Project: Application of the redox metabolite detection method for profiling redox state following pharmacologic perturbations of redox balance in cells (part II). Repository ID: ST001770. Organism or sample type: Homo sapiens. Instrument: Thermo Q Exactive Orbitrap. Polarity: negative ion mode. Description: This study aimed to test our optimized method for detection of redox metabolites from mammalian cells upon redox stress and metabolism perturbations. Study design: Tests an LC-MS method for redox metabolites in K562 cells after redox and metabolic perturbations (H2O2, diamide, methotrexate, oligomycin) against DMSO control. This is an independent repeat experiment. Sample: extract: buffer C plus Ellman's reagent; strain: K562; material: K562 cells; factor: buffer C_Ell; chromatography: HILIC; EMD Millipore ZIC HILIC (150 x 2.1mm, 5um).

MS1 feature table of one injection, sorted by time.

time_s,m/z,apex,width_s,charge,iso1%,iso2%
544,523.099,1.4e5,9,-,-,-
544,171.103,1.4e5,32,-,-,-
544,336.095,1.3e5,9,-,-,-
544,308.036,1.2e5,9,-,-,-
544,380.048,1.2e5,17,-,-,-
544,133.014,1.2e5,30,-,-,-
544,110.025,1.1e5,28,-,-,-
544,254.078,1.0e5,12,-,-,-
544,521.105,1.0e5,9,-,-,-
544,607.939,9.2e4,15,1,16,-
544,269.088,9.1e4,12,-,-,-
544,235.171,9.1e4,30,-,-,-
544,369.029,8.5e4,11,-,-,-
544,282.252,8.3e4,8,-,-,-
544,312.172,8.2e4,9,-,-,-
544,353.993,8.1e4,17,-,-,-
544,562.038,7.4e4,10,-,-,-
544,558.066,6.5e4,15,-,-,-
544,370.100,5.8e4,6,-,-,-
544,515.089,5.5e4,6,-,-,-
545,288.076,5.3e5,9,1,12,-
545,239.065,1.9e5,9,-,-,-
545,493.125,9.1e4,9,-,-,-
545,662.605,8.6e4,9,-,-,-
545,241.012,8.5e4,9,-,-,-
546,383.101,9.3e5,6,1,12,-
546,842.172,2.8e5,9,1,31,-
546,382.105,2.3e5,5,-,-,-
546,73.570,2.3e5,11,-,-,-
546,287.017,2.1e5,10,-,-,-
546,336.105,1.8e5,9,-,-,-
546,313.062,1.7e5,12,-,-,-
546,73.568,1.7e5,9,-,-,-
546,115.040,1.6e5,30,-,-,-
546,803.099,1.5e5,9,-,-,-
546,304.071,1.1e5,8,-,-,-
546,297.883,1.1e5,9,-,-,-
546,481.165,9.6e4,5,-,-,-
546,360.071,9.3e4,11,-,-,-
546,303.466,8.7e4,11,-,-,-
546,357.047,7.9e4,10,-,-,-
546,230.067,7.0e4,9,-,-,-
546,335.096,7.0e4,26,-,-,-
546,576.032,6.8e4,9,-,-,-
546,300.120,6.7e4,13,-,-,-
546,316.017,6.6e4,6,-,-,-
546,297.071,6.2e4,6,-,-,-
546,331.233,6.0e4,6,-,-,-
547,363.075,5.2e5,8,1,10,-
547,275.089,2.6e5,9,-,-,-
547,362.079,1.5e5,5,-,-,-
547,387.079,1.5e5,9,-,-,-
547,227.065,1.2e5,8,-,-,-
547,698.084,7.6e4,11,1,30,-
548,108.013,9.5e5,13,-,-,-
548,292.059,3.5e5,9,-,-,-
548,339.058,2.8e5,5,-,-,-
548,402.166,2.5e5,10,-,-,-
548,994.189,2.4e5,6,-,-,-
548,341.073,2.2e5,5,-,-,-
548,257.078,2.1e5,5,-,-,-
548,276.064,2.1e5,9,-,-,-
548,771.128,2.0e5,9,-,-,-
548,395.065,1.9e5,11,-,-,-
548,235.122,1.6e5,8,-,-,-
548,282.029,1.3e5,9,-,-,-
548,264.161,1.2e5,16,1,6,-
548,371.066,1.0e5,9,-,-,-
548,239.060,9.9e4,6,-,-,-
548,241.218,9.0e4,9,-,-,-
548,492.874,8.3e4,6,-,-,-
548,320.066,7.4e4,13,-,-,-
548,376.041,7.3e4,4,-,-,-
548,426.938,7.3e4,13,-,-,-
548,391.034,7.2e4,15,-,-,-
548,664.156,7.2e4,11,-,-,-
548,322.114,7.0e4,9,-,-,-
548,356.151,6.7e4,9,-,-,-
548,329.079,6.5e4,6,-,-,-
548,366.068,6.4e4,6,-,-,-
548,394.069,6.1e4,9,-,-,-
548,475.148,5.8e4,6,-,-,-
548,623.728,5.6e4,6,-,-,-
550,382.064,2.6e5,11,1,34,-
550,478.069,2.1e5,9,1,10,-
550,349.042,8.6e4,11,-,-,-
551,787.122,9.9e5,9,-,-,-
551,146.059,8.4e5,13,-,-,-
551,109.041,6.6e5,11,-,-,-
551,343.077,5.8e5,5,-,-,-
551,341.052,5.2e5,13,1,25,-
551,399.096,3.7e5,6,-,-,-
551,218.067,3.5e5,9,-,-,-
551,316.035,2.5e5,11,-,-,-
551,250.145,1.5e5,6,-,-,-
551,229.959,1.4e5,4,-,-,-
551,506.096,1.2e5,12,-,-,-
551,226.018,1.2e5,6,-,-,-
551,305.052,1.1e5,9,-,-,-
551,581.102,1.1e5,17,-,-,-
551,520.035,9.5e4,4,-,-,-
551,321.014,9.2e4,9,-,-,-
551,398.100,8.6e4,6,-,-,-
551,253.218,8.5e4,6,-,-,-
551,365.137,7.3e4,6,-,-,-
553,145.067,7.0e5,11,-,-,-
553,375.038,3.3e5,11,-,-,-
553,395.029,2.2e5,9,-,-,-
553,223.028,1.5e5,6,-,-,-
553,418.001,1.4e5,6,-,-,-
553,543.016,1.2e5,4,-,-,-
555,378.073,5.6e5,12,-,-,-
555,79.957,4.2e5,6,-,-,-
555,227.202,4.0e5,6,-,-,-
555,432.129,2.3e5,6,-,-,-
557,499.052,9.0e5,13,-,-,-
557,624.069,5.4e5,9,1,10,14
557,458.082,4.4e5,15,-,-,-
557,549.059,3.2e5,19,-,-,-
558,471.106,1.3e5,15,-,-,-
558,501.047,1.0e5,13,-,-,-
558,412.032,9.5e4,15,-,-,-
558,646.051,6.6e4,15,-,-,-
559,114.020,9.9e5,13,-,-,-
559,457.091,7.0e5,17,-,-,-
559,72.993,4.8e5,11,-,-,-
559,375.016,4.3e5,6,-,-,-
560,521.034,1.9e5,19,1,10,-
560,596.121,9.6e4,13,-,-,-
560,500.054,6.7e4,17,-,-,-
561,175.341,1.0e6,17,-,-,-
561,86.001,9.7e5,13,-,-,-
561,157.014,8.5e5,11,-,-,-
561,354.065,5.7e5,6,1,4,-
561,647.140,3.6e5,11,1,16,-
562,498.042,6.6e4,19,-,-,-
563,253.003,5.6e5,14,-,-,-
563,351.035,4.7e5,15,1,7,-
563,389.014,4.0e5,9,-,-,-
565,514.019,7.4e4,21,-,-,-
566,174.708,5.7e5,9,-,-,-
566,350.050,5.6e5,21,-,-,-
567,603.085,1.7e5,13,1,23,10
567,393.014,1.5e5,17,-,-,-
567,234.992,6.3e4,17,-,-,-
568,197.007,9.2e5,13,-,-,-
568,174.984,8.3e5,17,-,-,-
568,145.014,7.9e5,15,-,-,-
568,685.138,3.0e5,9,-,-,-
568,520.036,3.0e5,6,-,-,-
569,550.062,6.2e4,21,-,-,-
570,478.069,5.8e5,5,1,6,-
570,173.009,5.0e5,19,-,-,-
570,565.037,4.6e5,15,1,12,-
570,227.202,3.8e5,6,-,-,-
570,373.029,3.7e5,6,1,3,-
570,530.090,3.2e5,6,-,-,-
570,325.185,2.9e5,6,-,-,-
570,293.177,2.3e5,6,-,-,-
571,698.181,7.8e4,11,1,38,-
571,501.217,7.8e4,19,1,30,-
571,487.201,7.6e4,21,1,29,-
571,372.032,7.2e4,13,-,-,-
571,551.069,6.0e4,9,-,-,-
572,175.047,6.6e5,9,-,-,-
572,529.086,4.0e5,6,-,-,-
572,571.055,4.0e5,6,1,9,-
572,295.885,2.3e5,6,-,-,-
572,324.094,2.3e5,6,-,-,-
572,391.033,1.9e5,6,-,-,-
572,264.161,1.7e5,6,-,-,-
572,663.153,1.6e5,9,1,16,-
574,182.010,7.6e5,11,-,-,-
574,535.027,5.8e5,27,-,-,-
574,396.999,4.6e5,12,-,-,-
574,154.999,4.1e5,17,-,-,-
574,375.038,3.7e5,7,-,-,-
574,573.032,3.2e5,9,1,14,-
574,127.051,2.1e5,11,-,-,-
574,233.155,2.0e5,6,-,-,-
574,393.049,1.9e5,10,-,-,-
574,378.073,1.7e5,6,-,-,-
574,412.063,1.5e5,6,-,-,-
574,323.062,1.4e5,6,-,-,-
574,386.113,1.3e5,6,-,-,-
574,245.039,1.3e5,6,-,-,-
574,334.071,1.3e5,6,-,-,-
574,563.986,1.2e5,6,-,-,-
575,309.019,4.3e5,13,1,4,-
575,483.106,2.7e5,11,1,8,-
576,138.020,5.9e5,17,-,-,-
576,114.056,3.8e5,117,-,-,-
576,690.174,3.5e5,7,1,21,6
576,397.131,3.4e5,12,1,34,-
576,148.044,2.3e5,9,-,-,-
576,305.052,1.8e5,14,-,-,-
576,88.004,1.6e5,9,-,-,-
576,556.107,1.6e5,6,1,9,-
576,277.057,1.5e5,33,-,-,-
576,251.052,1.5e5,9,-,-,-
